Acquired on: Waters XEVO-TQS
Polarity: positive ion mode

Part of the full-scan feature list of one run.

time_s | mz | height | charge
250 | 128.285 | 3.2e6 | -
250 | 141.982 | 2.7e6 | -
250 | 169.122 | 1.8e6 | -
250 | 207.143 | 1.7e6 | -
252 | 125.852 | 3.5e6 | -
252 | 223.529 | 2.3e6 | -
252 | 123.932 | 2.1e6 | -
254 | 112.219 | 7.2e6 | -
254 | 68.821 | 3.5e6 | -
254 | 198.630 | 2.8e6 | -
254 | 152.800 | 2.1e6 | -
254 | 221.481 | 1.8e6 | -
254 | 142.110 | 1.8e6 | -
256 | 198.950 | 4.3e6 | -
256 | 111.578 | 4.0e6 | -
256 | 85.079 | 3.9e6 | -
256 | 111.386 | 3.8e6 | -
256 | 194.981 | 3.2e6 | -
256 | 118.171 | 3.1e6 | -
256 | 83.863 | 2.4e6 | -
256 | 198.822 | 2.4e6 | -
256 | 157.920 | 1.9e6 | -
258 | 111.130 | 1.3e7 | -
258 | 111.002 | 1.2e7 | -
258 | 111.258 | 1.1e7 | -
258 | 110.874 | 1.1e7 | -
258 | 110.618 | 8.4e6 | -
258 | 111.322 | 8.1e6 | -
258 | 110.490 | 3.2e6 | -
258 | 224.297 | 2.9e6 | -
258 | 222.761 | 2.3e6 | -
258 | 155.872 | 2.3e6 | -
258 | 294.642 | 2.0e6 | -
260 | 114.203 | 4.5e6 | -
260 | 198.694 | 3.2e6 | -
260 | 193.509 | 2.3e6 | -
262 | 176.675 | 3.6e6 | -
262 | 179.171 | 2.9e6 | -
262 | 178.723 | 2.8e6 | -
262 | 127.645 | 2.4e6 | -
262 | 114.331 | 2.4e6 | -
264 | 113.243 | 4.1e6 | -
264 | 68.885 | 3.4e6 | -
264 | 223.849 | 3.1e6 | -
264 | 112.667 | 3.0e6 | -
264 | 128.605 | 2.8e6 | -
264 | 206.951 | 2.5e6 | -
264 | 154.912 | 2.4e6 | -
264 | 216.616 | 2.0e6 | -
266 | 148.767 | 3.4e6 | -
266 | 176.803 | 3.0e6 | -
268 | 148.895 | 5.4e6 | -
268 | 149.151 | 3.7e6 | -
268 | 113.563 | 2.8e6 | -
268 | 134.237 | 1.7e6 | -
270 | 199.014 | 3.9e6 | -
270 | 86.679 | 3.3e6 | -
270 | 87.191 | 3.1e6 | -
270 | 283.057 | 2.9e6 | -
270 | 195.237 | 2.8e6 | -
270 | 133.981 | 2.4e6 | -
270 | 327.670 | 2.2e6 | -
272 | 176.547 | 3.9e6 | -
272 | 178.915 | 3.3e6 | -
272 | 453.063 | 2.7e6 | -
272 | 179.875 | 1.8e6 | -
274 | 148.575 | 2.7e6 | -
274 | 194.405 | 2.0e6 | -
276 | 111.002 | 8.8e6 | -
276 | 110.746 | 7.7e6 | -
276 | 74.326 | 5.0e6 | -
276 | 380.797 | 3.3e6 | -
276 | 101.209 | 3.1e6 | -
276 | 452.807 | 2.9e6 | -
276 | 280.624 | 2.0e6 | -
278 | 393.407 | 3.7e6 | -
278 | 380.989 | 3.6e6 | -
278 | 195.045 | 3.5e6 | -
278 | 381.245 | 3.3e6 | -
278 | 101.145 | 2.6e6 | -
280 | 371.068 | 6.3e6 | -
280 | 179.235 | 4.1e6 | -
280 | 381.053 | 4.0e6 | -
280 | 282.609 | 3.0e6 | -
280 | 381.181 | 2.9e6 | -
280 | 227.433 | 2.8e6 | -
280 | 381.373 | 2.7e6 | -
280 | 308.852 | 2.6e6 | -
280 | 453.319 | 2.6e6 | -
280 | 380.605 | 2.4e6 | -
280 | 133.917 | 2.4e6 | -
280 | 194.341 | 2.3e6 | -
282 | 371.004 | 5.7e6 | -
282 | 221.609 | 5.0e6 | -
282 | 381.117 | 4.8e6 | -
282 | 380.925 | 4.4e6 | -
282 | 86.999 | 3.6e6 | -
282 | 238.891 | 3.5e6 | -
282 | 117.979 | 3.3e6 | -
282 | 171.426 | 2.7e6 | -
